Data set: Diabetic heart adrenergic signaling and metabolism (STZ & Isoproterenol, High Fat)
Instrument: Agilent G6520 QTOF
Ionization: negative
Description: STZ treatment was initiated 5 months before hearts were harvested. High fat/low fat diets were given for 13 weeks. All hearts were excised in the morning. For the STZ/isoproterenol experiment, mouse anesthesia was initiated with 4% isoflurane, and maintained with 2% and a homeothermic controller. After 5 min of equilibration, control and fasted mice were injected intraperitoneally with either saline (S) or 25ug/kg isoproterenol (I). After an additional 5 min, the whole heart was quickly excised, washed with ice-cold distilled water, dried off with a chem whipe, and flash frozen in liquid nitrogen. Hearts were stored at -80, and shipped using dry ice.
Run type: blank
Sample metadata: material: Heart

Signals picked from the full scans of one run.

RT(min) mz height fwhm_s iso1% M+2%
11.16 270.930 1.2e4 40 - -
11.17 352.847 1.3e4 42 - -
11.17 612.774 1.1e4 32 9 -
11.17 286.879 1.0e4 39 - -
11.17 392.840 9.2e3 38 - -
11.22 334.882 1.4e4 41 - -
11.26 228.920 1.9e4 48 3 -
11.27 294.890 2.1e4 45 - -
11.34 188.929 3.9e4 61 4 -
11.39 246.886 1.5e4 54 - -
11.46 173.095 7.9e3 36 - -
11.47 122.960 1.1e4 61 - -
11.62 844.575 6.2e3 135 - -
11.69 151.017 2.1e4 15 - -
11.92 262.861 7.2e3 108 - -
11.95 244.894 7.8e3 96 - -
11.97 310.864 9.2e3 75 - -
12.02 135.022 3.5e4 12 5 -
12.14 191.046 2.6e4 10 9 4
12.32 179.046 1.4e4 15 8 -
12.32 326.838 9.1e3 92 - -
12.40 165.031 6.9e3 14 - -
12.44 145.090 4.4e4 26 9 -
12.58 204.903 2.6e4 198 - -
12.60 131.075 2.3e4 29 - -
12.67 195.041 9.5e3 20 8 -
12.72 260.867 8.2e3 109 - -
12.82 276.841 6.9e3 140 - -
12.90 342.812 8.4e3 88 - -
12.92 278.835 7.5e3 110 - -
12.98 220.876 2.5e4 163 - -
13.13 236.850 1.1e4 134 - -
13.28 193.026 8.3e3 9 13 -
13.45 167.012 3.3e5 13 - -
13.45 124.008 2.5e4 13 6 -
13.45 335.036 1.9e4 9 14 3
13.45 204.965 1.6e4 14 9 9
13.45 372.990 8.0e3 9 16 11
13.45 244.957 6.5e3 12 - -
13.46 188.993 2.1e4 13 10 -
